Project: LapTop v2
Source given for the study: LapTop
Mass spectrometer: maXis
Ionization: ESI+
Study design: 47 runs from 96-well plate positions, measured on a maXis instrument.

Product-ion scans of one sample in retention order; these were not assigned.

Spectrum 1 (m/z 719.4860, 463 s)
strong (>30%): 719.4802 717.4839 716.4754
medium (5-30%): 531.3557 435.2414 226.9516 715.4662 393.1830 521.3795 715.5291 549.4180 337.2559 353.1476 276.0928 391.2432 96.9984 587.4854 333.1707 389.2437 674.5021 119.0825 149.0906 175.1626 255.1660 412.2331 462.8733 139.0339 162.1388

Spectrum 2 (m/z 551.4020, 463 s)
strong (>30%): 549.3765 209.0774 341.2998
medium (5-30%): 307.1838 265.1073 124.9693 428.1753 126.0632 149.0882 216.1342 450.3338 269.1778 342.3218 273.1130 501.5115 147.1110 277.2174 284.2946 325.3335 548.3730 117.9610 151.0737 251.0626 121.1092 212.0925 293.1303 449.3300 267.1653

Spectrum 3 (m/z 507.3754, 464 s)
strong (>30%): 505.3509 251.1223 504.3710 195.1031 474.2844 369.2640 133.1027 145.9938 313.2739 431.2461 109.0981 314.2843 367.1995 231.1411 338.2716 344.8650 138.0624 196.1229 206.0884 342.9731
medium (5-30%): 72.1060 149.0031 273.1037 399.4177 141.0222 263.1433 155.1062 361.8007

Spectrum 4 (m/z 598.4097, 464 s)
strong (>30%): 595.4115 319.1898 303.1916 595.3939 595.4269 257.1474 321.2348 531.3495 472.9601 345.2193 461.2614 199.1029 227.9504 218.0914 417.2952 327.1831 395.3692 427.2948 295.2379 528.7382 173.0783 267.1261 207.1345 375.2108 371.2691 175.0283 239.2316 550.1357

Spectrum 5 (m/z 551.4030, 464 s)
strong (>30%): 549.3740
medium (5-30%): 211.0917 209.0764 341.3096 524.4532 321.9275 116.9717 181.1263 223.1770 442.3929 245.1425 125.0915 307.1440 379.1695 486.3961 133.1050 211.1434 277.1708 279.9818 390.2387 197.0737 451.8075 398.2819 115.9630 177.0890 295.0671 544.8498 311.2387

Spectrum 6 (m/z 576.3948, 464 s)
strong (>30%): 573.4051 574.4111 317.1709
medium (5-30%): 319.1904 507.3656 318.1745 290.1069 289.1014 319.2237 483.0905 263.1691 478.3033 551.6386 568.6333 332.7169 501.3545 145.0798 184.2037 322.2380 276.1580 536.0154 153.1706 233.0790 363.3002 375.1993 281.1779 323.1794 463.3471

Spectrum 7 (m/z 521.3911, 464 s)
strong (>30%): 209.1158 519.3605 313.2719 265.1374 184.8871
medium (5-30%): 319.2343 229.1440 327.2262 210.1191 209.1428 259.9915 473.0466 239.2254 243.1476 443.9041 447.3927 186.9207 518.3503 503.3717 119.0802 144.9409 169.0967 363.2661 416.1342 113.9821 205.1217 364.7078 377.1393

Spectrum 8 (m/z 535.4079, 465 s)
strong (>30%): 533.3796
medium (5-30%): 162.1209 279.1587 277.1762 171.1172 193.1157 119.0857 251.1277 183.0422 516.3737 188.1189 302.0837 149.0929 195.1272 240.2508 249.1060 205.0875 451.2032 277.1471 327.2226 533.4573 313.2979 419.3166 93.0670 131.0914 457.3277 533.3024 229.1470

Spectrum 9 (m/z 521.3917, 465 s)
strong (>30%): 519.3625 209.1144 313.2727
medium (5-30%): 265.1342 293.1882 63.9942 518.8760 264.1251 209.1487 390.0347 142.9346 518.8444 135.0786 277.1512 419.6916 167.1449 294.1730 445.3721 193.1158 196.7865 109.1015 185.0712 305.2200 127.1036 156.0936 221.2363 258.2502 145.9531

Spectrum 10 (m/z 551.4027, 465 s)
strong (>30%): 549.3792 211.0966 548.4075 205.0905 259.1682 317.2087 116.9933 236.1995 483.3932 267.1115 196.1370 114.1287 443.2762 549.8283 318.3376 481.3136 313.1961 360.1914 301.2032 314.2034
medium (5-30%): 162.1084 298.1841 142.0633 155.0940 167.0755 522.3881

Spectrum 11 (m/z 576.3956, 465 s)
strong (>30%): 573.4059 574.3908 317.1733 319.1859 318.1724 263.1670 299.1678 275.1618
medium (5-30%): 319.2279 319.1426 574.4734 573.4868 354.1781 495.2120 293.1348 233.0695 430.7427 519.3639 499.1628 362.2475 289.1089 147.1158 273.1664 430.3260 514.4057 533.0319 321.1573 327.2193

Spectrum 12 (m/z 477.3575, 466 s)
strong (>30%): 477.3520
medium (5-30%): 135.0446 475.3353 153.0518 365.1977 235.1303 172.0785 371.2770 126.0632 445.3050 105.0703 125.0579 220.0371 418.3076 171.0630 474.3560 223.1572 247.0862 133.1005 296.0896 277.1743 258.1224
weak (<5%): 219.0941 221.1121 234.2293 249.0155 379.2008 335.2248

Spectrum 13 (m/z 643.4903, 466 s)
strong (>30%): 347.2213 227.1273 171.1016 125.0967 317.1730 641.4599 387.2348 295.2108 313.2701 361.2292 455.3762 346.2463 625.4562 477.3211 596.3842 574.3757 415.2034 109.1021 457.4004 566.8379 445.3259 491.3342 165.0587 348.2219 483.3708 321.1397 363.1817 305.9187

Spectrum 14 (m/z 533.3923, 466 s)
strong (>30%): 277.1391 531.3901 249.1096 329.1070 95.0497 355.1893 531.8664 222.1157 263.1564 531.4904 227.1706 126.1057 241.1519 191.1109
medium (5-30%): 229.1471 263.9150 528.0804 500.3681 219.1000 279.1876 530.3815 275.1222 191.0845 339.2747 526.7286 445.3679 362.2720 495.3520

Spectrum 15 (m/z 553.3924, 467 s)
strong (>30%): 551.3928
medium (5-30%): 483.3823 550.3779 551.4631 188.1110 301.1380 550.4196 399.7325 520.7900 348.1416 551.3242 551.0422 538.4777 433.8027 126.0991 551.7061 137.0225 295.1975 367.3526 532.2844 119.0804 442.1637 252.8811 179.1063 211.0658 211.0921 217.0779 526.4599

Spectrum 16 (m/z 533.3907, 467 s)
strong (>30%): 531.3658 221.1124 195.1040 437.0311 249.1131 211.1236 337.0992 109.1101 161.8732 250.1185 308.3446 339.3020
medium (5-30%): 491.3444 233.1217 121.0634 252.1196 312.8305 98.0688 363.7862 158.9566 251.1251 531.8486 108.0841 353.2622 465.3500 530.6294 262.9825 531.2819

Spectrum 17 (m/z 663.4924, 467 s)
strong (>30%): 661.4660 660.4674 209.0799 409.2219
medium (5-30%): 505.3453 351.2173 353.2314 548.3191 349.2051 475.3482 599.4292 239.0967 409.1931 49.9813 463.3488 405.2245 479.3769 534.3878 125.0986 251.1242 558.9969 389.2265 408.7805 602.4450 157.0992 180.1644 205.0851 347.1813

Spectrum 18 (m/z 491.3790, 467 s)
strong (>30%): 235.1304 236.1326 489.3459
medium (5-30%): 159.1171 254.1096 105.0704 145.9148 174.0880 107.0899 487.1516 113.1156 397.3505 233.1106 194.1288 217.1242
weak (<5%): 191.1122 323.2603 113.0712 237.1364 430.3264 431.2345 451.3223 260.1490 280.2389 405.2220 475.3339 481.9600 223.1248

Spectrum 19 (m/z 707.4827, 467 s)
strong (>30%): 707.4749
medium (5-30%): 705.4951 704.4897 211.0919 703.5236 504.3260 506.3515 451.2313 349.1999 323.1459 553.3714 688.4413 505.3504 407.2034 145.1016 483.4367 205.1249 209.0874 519.3597 565.3812 275.1620 341.2450 449.3515 666.4925 226.1115 314.2919 343.2279 361.2229

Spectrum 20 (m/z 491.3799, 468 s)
strong (>30%): 235.1302
medium (5-30%): 489.3545 236.1361 200.9596 301.2208 143.0845 175.1102 97.0631 107.0852 119.0891 355.9660 95.9496 237.8960 221.1420 93.0729 107.0889 109.1016 176.0746 193.1244 207.1035 61.9116
weak (<5%): 91.0637 95.0479 173.0741 289.1099 121.0525 237.1481 102.0611

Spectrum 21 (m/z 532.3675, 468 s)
strong (>30%): 251.1237 277.1413 530.4235 209.1260 196.0818 259.1621 518.7272 176.9439 226.9402 530.3591 92.9866 323.0205 457.8108 502.3452 276.1361 467.3383 163.8578 208.1465 418.3163 475.5595 191.1067 196.1735 262.1544 315.2905 457.4392 486.4015 483.2925 490.3362

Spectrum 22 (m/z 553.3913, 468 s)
strong (>30%): 553.3832
medium (5-30%): 551.3867
weak (<5%): 550.6985 550.3823 551.0441 483.3881 428.6574 219.0738 317.1470 209.0800 230.0785 293.2055 484.3861 489.3472 155.1090 409.7139 226.9517 550.4149 133.1053 197.9797 551.7128 319.2896 538.4871 165.1586 311.2954 315.1669 493.3911 528.9816

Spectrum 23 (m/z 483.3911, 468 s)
strong (>30%): 477.7737 185.8107 481.3840 283.7922 303.1913 370.9480 249.1791 274.1866 324.1083 135.0903 229.1022 480.3696 107.0870 440.3716 129.8786 192.1252 159.1096 481.3453 198.9294 417.2594 180.8324 301.1483 481.2749 95.0731 110.9036 161.0090 395.2405 478.3346

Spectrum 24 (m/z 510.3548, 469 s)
strong (>30%): 467.3445 508.3656 507.3681
medium (5-30%): 207.0977 325.8865 121.1181 469.3413 397.7986 134.1051 237.1053 226.9552 235.1343 183.0614 187.0516 155.1063 480.2633 159.1121 231.0987 185.1066 255.0838 262.8890 403.2709 481.2007 133.9187 307.7374 444.3157 503.3882 347.3073

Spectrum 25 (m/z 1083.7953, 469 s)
strong (>30%): 1081.6754 615.4221 715.4262 158.9674 489.3347 617.4225 197.0797 490.3492 619.4351 1078.7534 317.1789 315.1669 456.0410 483.3787 226.9538 130.0101 1079.6840 1019.6271 1081.7538 497.4189 533.3803 618.4318 954.5396 553.3505 586.4503 178.0672 683.4451 715.3890

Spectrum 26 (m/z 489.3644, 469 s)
strong (>30%): 233.1161
medium (5-30%): 234.1186 235.1284

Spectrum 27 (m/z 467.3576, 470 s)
strong (>30%): 467.3532
medium (5-30%): 361.0265 179.0744 436.1752 465.4316 351.1686 423.3422 160.8022 301.0173 347.1147 464.2911 465.2899 267.0454 456.7377 463.8242 135.1342 365.2556 311.1937 431.2924 464.2611 465.3680 158.9641 447.2422 184.8929 437.9213 165.0564 215.1008

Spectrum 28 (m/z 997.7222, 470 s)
strong (>30%): 995.7012 533.3807 233.1148 531.3671 535.3948 275.1193 534.3914 471.3062 532.3654 697.4788 375.2172 467.3647 477.2654 277.1490 994.6280 994.6788 490.3542 745.4091 489.3471 523.3959 477.3570 517.3994
medium (5-30%): 687.4219 699.4819 775.4921 456.1812 519.3616 457.5031

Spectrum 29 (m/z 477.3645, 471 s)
strong (>30%): 475.3662 395.1101 174.9865 265.1380 122.8422 80.1099 224.8003 337.7130 432.1684 267.1429 294.2280 222.1190 439.3832 475.1563 65.0854 326.0876 389.2973 177.0947 244.8224 219.0944 221.0829 301.0863 308.1702 379.1548 462.2024 239.9493 360.8187 109.0663

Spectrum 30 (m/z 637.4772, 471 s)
strong (>30%): 635.4498 477.3572 381.2259 634.4296 294.1666 634.4677 211.0932 315.1493 261.1508 125.0406 525.3564 363.9228 635.3954 219.1445 345.2203 378.2415 343.2222 592.4129 97.1219 142.9680 217.1414 193.1216 311.3060 451.3393
medium (5-30%): 349.1806 483.3363 227.1227 344.1865

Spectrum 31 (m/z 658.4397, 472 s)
strong (>30%): 655.4615 598.4156 373.1997 403.2316 361.2323 656.4606 317.1764 405.2216 205.0880 403.2692 646.9475 292.1582 333.1676 209.0808 379.2551 561.3787 201.1242 403.2190 173.0643 401.2265 153.0627 357.2616 430.6566 175.1155 363.2213 529.3157 599.4279 145.0681

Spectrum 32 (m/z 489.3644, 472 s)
strong (>30%): 233.1156
medium (5-30%): 234.1171
weak (<5%): 347.1960 180.8136

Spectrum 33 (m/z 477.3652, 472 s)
strong (>30%): 121.1028 410.3219 365.1946 249.1445 453.3524 475.3387 237.0562 178.1256 425.2632 133.0983 154.0656 241.1428 327.1728 338.7991 356.2286 131.0848 445.4271 301.1379 278.2251 417.9624 460.3699 389.1794 362.3008 426.5108 177.1158 376.7654 355.2009 361.2682

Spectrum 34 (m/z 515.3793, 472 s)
strong (>30%): 233.1149 235.1327
medium (5-30%): 234.1190 261.1433 119.0836 210.2288 513.6803 107.0816 133.0983 95.0091 143.1868
weak (<5%): 135.1527 137.0946 249.1476 150.1830 129.9216 153.9471 277.1415 217.1237 273.0976 134.9909 234.2082 136.0860 236.1214 70.8938 199.7941

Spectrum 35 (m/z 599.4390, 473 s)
strong (>30%): 317.1714 345.1979 319.1852
medium (5-30%): 159.1145 321.1578 597.4322 566.5023 346.2148 123.0781 285.9167 392.2809 499.3721 127.0970 288.1470 375.1999 423.3257 536.5643 201.0892 277.1415 330.2302 459.3593 105.0683 303.1462 447.3724 177.1449 185.0470 301.1966 303.1739

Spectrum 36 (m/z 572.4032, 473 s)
strong (>30%): 317.1705 460.2665 248.1272 400.2461 319.1851 512.3636 202.1196 175.1120 158.1002 249.1276 570.4406 515.3699 315.1557
medium (5-30%): 524.3858 351.2243 286.7175 292.1780 72.0960 233.1655 288.1504 230.1162 235.1001 133.1167 151.1080 293.1673 570.3879 95.0479 188.1055

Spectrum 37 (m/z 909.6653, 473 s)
strong (>30%): 191.1052 907.6296 905.6663 563.3980 447.3487 906.6247 226.9611 317.2248 613.4036 907.6049 864.8789 287.0745 437.2372 393.2701 401.2686 420.2321 578.2344 489.3673 272.9990 905.5995 614.4100
medium (5-30%): 433.3431 677.3566 233.1181 427.3038 906.5809 255.0900 633.2974

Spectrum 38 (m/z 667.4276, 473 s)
strong (>30%): 599.4286 665.4917 600.4296
medium (5-30%): 621.4083 622.4164 317.1712 664.4744 663.4735 409.2559 608.4145 353.2314 601.4332 351.2020 415.2037 375.2115 423.5180 614.4036 233.1199 263.1502 633.9382 407.2088 505.3512 147.0002 354.2383 234.1412 334.2209 662.3179 165.1304

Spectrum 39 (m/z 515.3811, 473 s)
strong (>30%): 233.1163 261.1476
medium (5-30%): 234.1164 262.1475
weak (<5%): 235.1300

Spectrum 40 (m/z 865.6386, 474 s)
strong (>30%): 477.3669 863.5786 861.5792 862.5919 861.6222 403.2437 367.2124 679.4409 585.3429 485.2780 549.3711 613.4140 125.0206 319.2113 252.1339 277.1430 290.6944 654.7499 490.3850 794.5732 153.0872 492.2729 339.2714 567.3403 226.9490 666.5212 862.0563 862.7173

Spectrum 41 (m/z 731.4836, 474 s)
strong (>30%): 729.5100 599.4258 249.1123 475.2354 250.1155 543.3651 729.5674
medium (5-30%): 251.1259 727.9860 600.4179 475.2665 662.4714 729.8272 729.4722 228.1340 729.4614 417.2210 489.4102 475.3009 343.2094 447.2682 450.2299 401.2237 532.3668 428.2538 665.5511 150.0660 559.3354

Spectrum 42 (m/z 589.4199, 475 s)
strong (>30%): 333.1667 587.3920 307.1890 331.1503 335.1786
medium (5-30%): 265.1046 334.1779 499.3613 332.1609 305.1764 249.1481 273.1595 518.3912 562.5239 544.3588 365.2022 420.1932 147.1159 489.8238 490.7838 500.3903 193.1188 315.1735 421.1640 493.8327 132.8438 154.1915 272.8413

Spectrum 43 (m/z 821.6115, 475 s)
strong (>30%): 819.5470 819.5950 351.2504 818.5439 561.4280 337.2021 365.1908 608.3605 527.3286
medium (5-30%): 483.3623 702.7277 728.5009 483.3950 818.5693 465.3300 217.1140 233.1199 146.9905 150.0952 412.0962 647.4899 133.0662 568.3734 695.4402 477.3379 748.0769 674.1257 399.2514

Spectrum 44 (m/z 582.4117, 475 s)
strong (>30%): 515.3684 579.4255 580.4146 313.2703 517.3749 269.1487 580.4558 233.1130 261.1456 443.3049 283.0589 329.1301 245.9687 331.1464 370.1784 147.1111 518.3855
medium (5-30%): 134.1005 205.0850 519.3484 321.2148 389.3015 151.0738 307.7129 309.2112 364.2945 542.5508 301.1588

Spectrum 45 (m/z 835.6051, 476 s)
strong (>30%): 833.5875 579.3510 226.9524 647.4805 227.1250 353.2303 158.9664 648.4951 577.3380 831.5975 832.5842 591.3627 361.2025 430.9105
medium (5-30%): 211.0882 717.4695 580.3506 581.3567 265.1425 561.4161 393.2622 477.3624 362.9218 506.3538 313.2810 493.3423 647.5543 649.4960

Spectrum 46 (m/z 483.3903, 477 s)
strong (>30%): 151.0758 481.3629 95.0885 227.1498 480.3736 119.0978 184.8928 96.9319 122.0302 210.1252 120.0894 137.0597
medium (5-30%): 205.1135 343.3235 165.0840 231.1010 152.0815 209.1163 151.0958 167.1065 254.1634 164.0130 166.0157 346.2443 107.0775 468.0692 147.0841 416.9181

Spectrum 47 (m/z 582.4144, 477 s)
strong (>30%): 579.4221 580.3973 568.2832 443.3016 517.3881 520.7172 516.3835 515.3695 574.8394 261.1249 574.5247 483.3010 428.2990 350.4011 101.0590 211.1351 428.4719 574.8889 443.3477 157.0866 208.1693 514.3249 560.0692 493.3908 501.4673 569.9579 580.3019 147.1207

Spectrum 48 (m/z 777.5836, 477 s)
strong (>30%): 775.5223 773.5385
medium (5-30%): 507.3533 519.2920 485.2738 437.2222 369.1957 483.2704 603.3872 774.5378 275.2147 468.2887 119.0869 193.0800 576.0462 776.0416 165.0910 184.0753 335.1792 165.1202 336.1978 174.0695 205.0821 260.0945 95.0887 166.1106 277.2474 491.2903

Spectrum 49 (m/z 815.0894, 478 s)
strong (>30%): 813.5816 811.5665
medium (5-30%): 226.9443 812.5590 158.9653 573.4207 715.1599 744.3990 319.1829 521.3890 247.1740 347.1863 331.2282 487.2986 601.8690 671.4330 619.4564 696.4578 363.2552 261.2213 277.1845 190.2279 459.3719 531.3899 562.2880 749.5135 334.1736 385.2778

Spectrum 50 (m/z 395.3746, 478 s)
strong (>30%): 145.1024 131.0859 159.1186 147.1170 105.0708 173.1335 133.1024 119.0844 129.0688 142.0738 91.0512 130.0760 157.1024 255.2125
medium (5-30%): 128.0606 143.0865 146.1056 117.0689 107.0830 134.1061 155.0806 186.1388 149.1272 213.1580 101.9215 158.1041 215.1824 118.0130

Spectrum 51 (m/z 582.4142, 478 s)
strong (>30%): 579.4258 580.4282 517.3854 411.3578 167.1117 463.3531 187.1460 449.9799 233.1139 513.3424 279.1580 580.3269 303.1646 549.4280 149.1296 501.6812 525.3640 234.1261 542.4397 278.3412 518.3964 171.1048 321.1222 321.2534 200.9595 357.1751 544.6420
